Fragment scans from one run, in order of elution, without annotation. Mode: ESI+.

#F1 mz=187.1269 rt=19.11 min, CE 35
pic 187.1272 / 19; pic 128.9541 / 100; pic 118.8539 / 4; pic 88.0224 / 29; pic 83.0864 / 10

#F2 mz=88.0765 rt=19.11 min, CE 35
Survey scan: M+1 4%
pic 88.0766 / 100; pic 70.0662 / 17

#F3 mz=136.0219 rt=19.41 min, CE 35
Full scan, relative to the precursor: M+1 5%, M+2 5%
pic 136.0221 / 100; pic 92.9352 / 3

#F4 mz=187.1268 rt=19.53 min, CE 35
pic 187.1272 / 18; pic 128.9541 / 100; pic 104.9099 / 5; pic 88.0224 / 33; pic 83.0865 / 6; pic 72.9412 / 4

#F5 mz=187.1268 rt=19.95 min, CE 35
pic 187.1268 / 18; pic 142.0700 / 6; pic 128.9542 / 100; pic 88.0275 / 6; pic 88.0225 / 43; pic 83.0864 / 9; pic 54.9626 / 4

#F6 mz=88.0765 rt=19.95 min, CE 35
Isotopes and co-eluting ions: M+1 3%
pic 88.0766 / 100; pic 70.0661 / 20; pic 54.9722 / 2

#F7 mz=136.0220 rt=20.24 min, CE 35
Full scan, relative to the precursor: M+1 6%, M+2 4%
pic 136.0222 / 100; pic 123.8603 / 3

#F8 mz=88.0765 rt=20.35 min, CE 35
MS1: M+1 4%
pic 74.8041 / 25; pic 72.0818 / 100; pic 62.7811 / 18; pic 55.6136 / 22; pic 55.1872 / 23

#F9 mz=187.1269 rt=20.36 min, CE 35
pic 187.1273 / 28; pic 145.0444 / 7; pic 128.9542 / 100; pic 88.0225 / 33; pic 83.0865 / 11; pic 78.0394 / 5

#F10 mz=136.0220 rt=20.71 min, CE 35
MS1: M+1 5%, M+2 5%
pic 136.0220 / 100; pic 130.8810 / 3; pic 91.0554 / 3

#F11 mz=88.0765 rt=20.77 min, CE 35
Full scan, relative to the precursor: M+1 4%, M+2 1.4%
pic 72.0819 / 100; pic 66.9516 / 24; pic 62.0564 / 25

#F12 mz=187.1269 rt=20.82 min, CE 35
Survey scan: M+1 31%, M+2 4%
pic 187.1269 / 28; pic 160.9654 / 8; pic 128.9541 / 100; pic 88.0223 / 34; pic 83.0862 / 11

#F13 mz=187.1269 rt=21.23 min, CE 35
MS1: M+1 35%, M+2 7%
pic 187.1277 / 19; pic 128.9541 / 100; pic 88.0225 / 37; pic 83.0863 / 13

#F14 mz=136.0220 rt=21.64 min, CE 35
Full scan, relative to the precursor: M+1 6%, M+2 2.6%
pic 136.0221 / 100; pic 99.3008 / 2; pic 70.8919 / 3

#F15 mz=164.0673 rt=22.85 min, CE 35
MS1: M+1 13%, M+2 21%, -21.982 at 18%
pic 161.0405 / 41; pic 143.0301 / 79; pic 124.0872 / 69; pic 118.0358 / 53; pic 115.0332 / 30; pic 107.0501 / 100; pic 100.0252 / 71

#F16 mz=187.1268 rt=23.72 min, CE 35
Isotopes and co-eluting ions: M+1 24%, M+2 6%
pic 187.1259 / 55; pic 130.0735 / 11; pic 88.0222 / 100; pic 83.0867 / 33

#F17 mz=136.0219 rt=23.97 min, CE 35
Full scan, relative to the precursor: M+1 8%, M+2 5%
pic 136.0220 / 100; pic 60.9737 / 2; pic 60.0383 / 2

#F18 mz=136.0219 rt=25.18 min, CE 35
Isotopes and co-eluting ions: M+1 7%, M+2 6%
pic 136.0221 / 100; pic 124.0528 / 3

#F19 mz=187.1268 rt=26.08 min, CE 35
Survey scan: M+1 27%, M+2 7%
pic 187.1265 / 71; pic 177.1136 / 13; pic 88.0224 / 100; pic 83.0865 / 21; pic 73.9855 / 14

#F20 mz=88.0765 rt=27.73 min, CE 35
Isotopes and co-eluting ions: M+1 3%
pic 88.0765 / 100; pic 70.0661 / 17

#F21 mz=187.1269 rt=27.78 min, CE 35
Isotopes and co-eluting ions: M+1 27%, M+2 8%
pic 187.1268 / 83; pic 154.0694 / 11; pic 115.0758 / 12; pic 88.0224 / 100; pic 83.0866 / 24

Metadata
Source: Mus musculus
MS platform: Thermo Q Exactive Orbitrap
Preparation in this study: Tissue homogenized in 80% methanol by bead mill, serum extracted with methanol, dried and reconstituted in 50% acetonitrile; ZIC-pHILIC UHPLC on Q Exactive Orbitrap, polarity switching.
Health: diabetic pregnancy (hyperglycemic)
Genotype: Akita diabetic dam
Treatment: 13C-glucose infusion of dam for 3 hours
Material: fetal heart
Time: embryonic day 10
Dataset: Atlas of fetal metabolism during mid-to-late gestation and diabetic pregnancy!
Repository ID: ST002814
